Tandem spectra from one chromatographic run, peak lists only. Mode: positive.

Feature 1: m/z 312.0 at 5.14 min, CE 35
284.0 | 100 / 270.0 | 63 / 246.1 | 61 / 248.1 | 29 / 204.0 | 19 / 247.2 | 14
206.1 | 9 / 283.0 | 7 / 211.1 | 6 / 177.1 | 6 / 249.0 | 5 / 210.1 | 5
209.2 | 3 / 179.1 | 3 / 242.1 | 2 / 208.1 | 2 / 227.0 | 2

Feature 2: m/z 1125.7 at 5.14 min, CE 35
1067.6 | 100 / 1066.8 | 49 / 1107.6 | 30 / 1106.6 | 11 / 1066.0 | 10 / 996.6 | 7
995.6 | 4 / 1039.6 | 4 / 1097.6 | 3 / 1038.6 | 3

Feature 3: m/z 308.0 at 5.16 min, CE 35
280.1 | 100 / 244.0 | 94 / 266.0 | 57 / 202.1 | 29 / 245.1 | 12 / 209.0 | 10
175.1 | 8 / 208.1 | 7 / 216.1 | 3 / 180.1 | 3 / 223.1 | 3 / 238.1 | 3

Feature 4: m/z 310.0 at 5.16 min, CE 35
282.0 | 100 / 246.1 | 61 / 267.9 | 48 / 244.1 | 28 / 203.9 | 18 / 202.0 | 9
247.2 | 8 / 245.2 | 6 / 208.2 | 6 / 177.1 | 5 / 209.2 | 4 / 240.0 | 3
175.0 | 3 / 210.1 | 3 / 180.1 | 3 / 225.0 | 2 / 211.1 | 2

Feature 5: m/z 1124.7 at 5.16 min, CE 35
1066.7 | 100 / 1065.7 | 93 / 1106.6 | 25 / 1105.7 | 23 / 995.6 | 8 / 994.6 | 7
1096.8 | 4 / 1038.7 | 4 / 1095.7 | 3 / 1037.7 | 3 / 864.6 | 2

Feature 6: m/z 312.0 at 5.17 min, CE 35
284.0 | 100 / 246.1 | 56 / 270.0 | 47 / 248.1 | 33 / 283.2 | 21 / 204.0 | 19
247.1 | 19 / 206.1 | 9 / 269.2 | 8 / 211.2 | 7 / 210.2 | 6 / 177.0 | 6
245.1 | 5 / 249.1 | 4 / 209.1 | 4 / 205.1 | 3 / 179.0 | 3 / 241.9 | 3
203.2 | 2 / 182.2 | 2 / 208.2 | 2 / 282.0 | 2

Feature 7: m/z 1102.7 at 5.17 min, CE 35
665.3 | 100 / 666.4 | 41 / 1084.6 | 28 / 647.3 | 27 / 485.2 | 22 / 1083.5 | 21
1043.4 | 15 / 648.3 | 13 / 486.2 | 12 / 892.3 | 12 / 1044.6 | 11 / 607.3 | 10
891.3 | 5 / 971.5 | 5 / 339.1 | 5 / 391.2 | 4 / 504.3 | 4 / 1074.6 | 4
989.2 | 3 / 487.3 | 3 / 632.3 | 3 / 608.3 | 3 / 514.3 | 3 / 746.4 | 3
988.4 | 3 / 357.2 | 3 / 833.9 | 3 / 598.3 | 3 / 372.3 | 2 / 745.4 | 2
536.4 | 2 / 505.3 | 2 / 893.4 | 2 / 970.4 | 2

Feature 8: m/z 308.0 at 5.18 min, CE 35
280.0 | 100 / 244.1 | 90 / 265.9 | 49 / 202.0 | 29 / 245.2 | 10 / 209.0 | 9
175.1 | 9 / 208.1 | 7 / 180.2 | 3 / 223.1 | 2

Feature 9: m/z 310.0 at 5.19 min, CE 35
282.0 | 100 / 246.1 | 59 / 267.9 | 55 / 244.1 | 28 / 204.1 | 17 / 202.0 | 10
245.1 | 8 / 247.2 | 7 / 209.1 | 6 / 177.1 | 6 / 208.1 | 6 / 210.1 | 4
211.2 | 3 / 175.1 | 3 / 240.0 | 3 / 225.0 | 2 / 180.2 | 2

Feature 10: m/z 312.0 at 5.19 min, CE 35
284.0 | 100 / 246.0 | 56 / 270.1 | 46 / 248.1 | 27 / 204.0 | 18 / 247.1 | 16
283.1 | 11 / 206.1 | 8 / 269.2 | 6 / 210.2 | 5 / 176.9 | 5 / 211.2 | 4
209.2 | 3 / 249.2 | 3 / 282.1 | 3 / 227.0 | 2 / 179.1 | 2 / 208.2 | 2
241.9 | 2

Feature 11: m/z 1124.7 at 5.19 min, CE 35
1066.6 | 100 / 1065.7 | 71 / 1106.7 | 24 / 1105.7 | 20 / 995.7 | 7 / 994.6 | 6
1038.8 | 4 / 1096.7 | 3 / 1095.6 | 3 / 1037.6 | 3 / 864.6 | 2

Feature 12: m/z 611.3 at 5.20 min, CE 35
449.2 | 100 / 398.2 | 82 / 397.2 | 41 / 448.2 | 38 / 450.3 | 31 / 399.3 | 25
578.3 | 24 / 579.3 | 16 / 195.1 | 13 / 369.3 | 13 / 437.2 | 12 / 366.3 | 10
196.1 | 8 / 436.3 | 8 / 368.4 | 8 / 365.4 | 6 / 236.2 | 5 / 438.1 | 5
593.3 | 5 / 381.3 | 4 / 237.2 | 4 / 367.2 | 4 / 577.6 | 3 / 174.2 | 3
435.3 | 3 / 594.3 | 2 / 224.1 | 2

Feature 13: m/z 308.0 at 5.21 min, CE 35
244.1 | 100 / 280.0 | 100 / 266.0 | 57 / 202.1 | 28 / 209.1 | 12 / 245.2 | 11
175.1 | 10 / 208.1 | 7 / 238.0 | 4 / 180.2 | 3 / 216.1 | 3 / 223.1 | 2

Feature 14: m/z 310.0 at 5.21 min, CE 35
282.0 | 100 / 268.0 | 56 / 246.0 | 54 / 244.0 | 29 / 203.9 | 21 / 247.2 | 10
202.1 | 9 / 245.2 | 8 / 209.2 | 6 / 177.1 | 5 / 210.1 | 3 / 208.1 | 3
240.0 | 3 / 211.2 | 2 / 180.2 | 2 / 225.1 | 2

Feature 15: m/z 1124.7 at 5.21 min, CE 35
1066.6 | 100 / 1065.7 | 84 / 1106.7 | 27 / 1105.7 | 19 / 994.6 | 8 / 995.7 | 6
1038.7 | 4 / 1095.6 | 3 / 1037.6 | 3 / 1096.8 | 3 / 863.5 | 2

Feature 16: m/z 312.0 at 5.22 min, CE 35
284.0 | 100 / 246.1 | 61 / 269.9 | 60 / 248.1 | 32 / 204.0 | 21 / 247.1 | 15
283.0 | 13 / 206.1 | 9 / 211.1 | 7 / 210.1 | 6 / 249.1 | 6 / 177.1 | 5
245.2 | 5 / 209.1 | 4 / 179.0 | 3 / 282.1 | 3 / 205.0 | 2 / 242.0 | 2
182.2 | 2 / 244.0 | 2

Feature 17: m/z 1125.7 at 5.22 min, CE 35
1067.6 | 100 / 1066.6 | 84 / 1107.7 | 28 / 1106.6 | 17 / 996.6 | 6 / 995.6 | 5
1039.7 | 4 / 1097.6 | 3 / 1038.5 | 3 / 1096.6 | 3

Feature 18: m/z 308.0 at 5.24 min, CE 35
280.0 | 100 / 244.1 | 88 / 265.9 | 54 / 202.0 | 27 / 245.1 | 12 / 209.1 | 9
175.1 | 9 / 208.0 | 7 / 180.2 | 3 / 223.1 | 2 / 238.0 | 2

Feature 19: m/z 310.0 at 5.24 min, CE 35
282.0 | 100 / 246.1 | 60 / 267.9 | 55 / 244.1 | 29 / 203.9 | 20 / 202.0 | 10
245.3 | 10 / 247.2 | 9 / 281.3 | 8 / 209.1 | 6 / 177.1 | 6 / 208.2 | 5
240.0 | 4 / 211.1 | 4 / 175.0 | 3 / 180.1 | 3 / 210.1 | 2

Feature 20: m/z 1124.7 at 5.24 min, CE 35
1066.6 | 100 / 1065.7 | 87 / 1106.6 | 25 / 1105.7 | 19 / 995.6 | 7 / 994.5 | 7
1038.7 | 4 / 1096.8 | 3 / 1037.7 | 3 / 1095.6 | 3 / 898.7 | 3 / 863.4 | 2

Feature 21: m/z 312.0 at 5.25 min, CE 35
284.1 | 100 / 246.0 | 65 / 269.9 | 58 / 248.0 | 31 / 204.1 | 20 / 247.1 | 15
283.3 | 12 / 206.0 | 10 / 211.1 | 8 / 177.0 | 7 / 210.1 | 6 / 249.1 | 6
209.2 | 3 / 208.2 | 3 / 227.0 | 3 / 203.4 | 2 / 242.0 | 2

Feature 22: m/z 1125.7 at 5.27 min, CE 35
1066.6 | 100 / 1067.6 | 97 / 1107.7 | 25 / 1106.7 | 23 / 996.7 | 8 / 995.7 | 6
1039.6 | 4 / 1097.6 | 4 / 1096.6 | 3 / 1038.7 | 3 / 994.9 | 2 / 864.5 | 2
949.5 | 2

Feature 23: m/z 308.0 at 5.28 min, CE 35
280.0 | 100 / 244.0 | 85 / 265.9 | 50 / 202.0 | 27 / 245.1 | 11 / 175.0 | 8
208.1 | 8 / 209.1 | 8 / 238.0 | 3 / 180.1 | 3

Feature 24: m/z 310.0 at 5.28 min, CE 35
282.1 | 100 / 246.1 | 52 / 267.9 | 50 / 244.0 | 27 / 204.0 | 18 / 202.0 | 10
247.1 | 8 / 209.1 | 7 / 177.1 | 5 / 208.1 | 5 / 245.1 | 5 / 240.1 | 3
211.1 | 3 / 210.1 | 3 / 175.0 | 3

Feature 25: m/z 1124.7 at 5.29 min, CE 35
1066.6 | 100 / 1065.6 | 82 / 1106.6 | 25 / 1105.6 | 18 / 995.6 | 8 / 994.6 | 8
1038.7 | 4 / 1037.6 | 4 / 1095.6 | 4 / 1096.6 | 4 / 864.6 | 2 / 863.5 | 2
898.6 | 2

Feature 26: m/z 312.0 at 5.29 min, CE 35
284.0 | 100 / 246.1 | 51 / 269.9 | 48 / 248.0 | 29 / 204.0 | 18 / 247.1 | 12
283.0 | 9 / 206.0 | 9 / 211.2 | 6 / 177.0 | 6 / 210.1 | 4 / 245.2 | 3
242.0 | 3 / 249.2 | 3 / 209.1 | 3 / 179.0 | 3 / 208.1 | 3 / 182.1 | 2

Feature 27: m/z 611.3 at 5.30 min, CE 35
449.2 | 100 / 398.2 | 94 / 448.3 | 46 / 397.2 | 41 / 450.2 | 32 / 399.3 | 23
578.3 | 21 / 195.1 | 15 / 437.3 | 14 / 579.3 | 13 / 366.2 | 13 / 369.2 | 11
436.2 | 8 / 236.2 | 6 / 368.2 | 6 / 367.3 | 5 / 196.2 | 5 / 438.3 | 5
593.3 | 5 / 237.2 | 4 / 365.2 | 4 / 370.3 | 3 / 337.1 | 3 / 577.5 | 3
381.3 | 3 / 224.3 | 2 / 413.3 | 2 / 435.2 | 2 / 349.2 | 2

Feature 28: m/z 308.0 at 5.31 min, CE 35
280.0 | 100 / 244.1 | 88 / 266.0 | 50 / 202.0 | 24 / 245.1 | 9 / 209.1 | 8
175.2 | 8 / 208.0 | 6 / 180.1 | 3 / 238.1 | 2

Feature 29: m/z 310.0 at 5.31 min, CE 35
282.1 | 100 / 246.1 | 54 / 267.9 | 49 / 244.0 | 30 / 203.9 | 19 / 202.1 | 9
247.1 | 9 / 245.2 | 7 / 209.2 | 6 / 177.1 | 5 / 211.2 | 3 / 208.1 | 3
240.1 | 3 / 180.1 | 2

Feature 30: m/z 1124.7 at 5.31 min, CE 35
1065.7 | 100 / 1066.6 | 97 / 1106.7 | 24 / 1105.7 | 22 / 995.6 | 7 / 994.6 | 7
1096.7 | 4 / 1037.7 | 4 / 1038.7 | 4 / 1095.6 | 3 / 863.5 | 2

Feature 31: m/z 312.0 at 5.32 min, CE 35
284.1 | 100 / 246.1 | 58 / 269.9 | 56 / 248.1 | 30 / 204.0 | 21 / 283.1 | 18
247.1 | 17 / 206.1 | 10 / 177.1 | 7 / 211.2 | 7 / 210.1 | 5 / 249.1 | 5
209.2 | 4 / 245.1 | 4 / 227.0 | 3 / 282.1 | 3 / 179.1 | 3 / 205.1 | 3
241.9 | 2 / 182.1 | 2 / 208.2 | 2 / 244.0 | 2

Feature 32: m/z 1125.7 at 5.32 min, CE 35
1066.6 | 100 / 1067.6 | 67 / 1106.7 | 23 / 1107.7 | 19 / 995.7 | 6 / 996.7 | 5
1096.7 | 3 / 1038.6 | 3 / 1039.7 | 3 / 1097.7 | 2

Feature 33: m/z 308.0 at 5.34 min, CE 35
280.0 | 100 / 244.0 | 86 / 266.0 | 56 / 202.0 | 31 / 245.2 | 11 / 175.1 | 9
209.1 | 8 / 208.1 | 7 / 238.0 | 4 / 222.9 | 4 / 216.2 | 3 / 180.1 | 2

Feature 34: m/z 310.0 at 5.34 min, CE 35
281.9 | 100 / 246.1 | 55 / 267.9 | 50 / 244.1 | 28 / 204.0 | 20 / 245.1 | 9
202.0 | 8 / 247.1 | 8 / 209.1 | 6 / 176.9 | 5 / 208.1 | 5 / 211.1 | 3
210.2 | 3 / 175.0 | 3 / 180.2 | 3 / 203.3 | 2 / 240.1 | 2

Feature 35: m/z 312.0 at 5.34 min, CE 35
284.0 | 100 / 246.0 | 58 / 270.0 | 50 / 248.0 | 29 / 204.0 | 21 / 247.1 | 15
283.2 | 10 / 206.0 | 9 / 211.2 | 6 / 177.0 | 5 / 210.1 | 5 / 249.1 | 5
209.2 | 3 / 179.1 | 2 / 182.1 | 2 / 242.0 | 2

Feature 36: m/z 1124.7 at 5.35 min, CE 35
1066.6 | 100 / 1065.7 | 80 / 1106.7 | 23 / 1105.6 | 16 / 995.7 | 7 / 994.6 | 7
1095.7 | 4 / 1038.7 | 4 / 1096.7 | 3 / 1037.7 | 3 / 863.5 | 2 / 864.6 | 2

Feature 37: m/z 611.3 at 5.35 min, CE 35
449.2 | 100 / 398.3 | 75 / 448.2 | 44 / 397.2 | 41 / 450.3 | 29 / 578.3 | 23
399.4 | 21 / 437.2 | 14 / 195.1 | 14 / 366.2 | 12 / 369.2 | 9 / 579.4 | 9
436.3 | 9 / 196.2 | 6 / 236.1 | 6 / 365.2 | 5 / 593.3 | 5 / 368.2 | 4
367.4 | 4 / 438.1 | 3 / 592.2 | 3 / 237.2 | 3 / 224.2 | 2 / 577.5 | 2
370.2 | 2 / 435.2 | 2

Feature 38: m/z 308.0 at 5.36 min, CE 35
280.0 | 100 / 244.0 | 92 / 265.9 | 57 / 202.1 | 30 / 245.1 | 13 / 208.2 | 9
175.1 | 8 / 209.2 | 8 / 238.0 | 3 / 223.0 | 3 / 180.1 | 2

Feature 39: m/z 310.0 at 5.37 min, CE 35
281.9 | 100 / 268.0 | 56 / 246.1 | 55 / 244.1 | 30 / 204.1 | 19 / 247.1 | 9
245.4 | 9 / 202.1 | 9 / 177.0 | 7 / 209.1 | 5 / 208.1 | 4 / 225.0 | 3
175.1 | 3 / 240.0 | 3 / 211.1 | 2 / 218.0 | 2

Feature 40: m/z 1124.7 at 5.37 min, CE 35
1066.6 | 100 / 1065.7 | 100 / 1105.8 | 26 / 1106.7 | 22 / 994.6 | 7 / 995.7 | 6
1038.7 | 4 / 1095.6 | 4 / 1037.7 | 3 / 1096.7 | 3 / 864.5 | 2 / 898.5 | 2
863.5 | 2

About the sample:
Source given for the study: Brassica oleracea var. capitata
Acquired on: LTQ-FT (Thermo Fisher Scientific)
Sample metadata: tissue: leaf; cultivar: YR Seisyun; treatment: 6t compost; organism: Brassica oleracea var. capitata
Study: Effect of compost for cabbage metabolites
Repository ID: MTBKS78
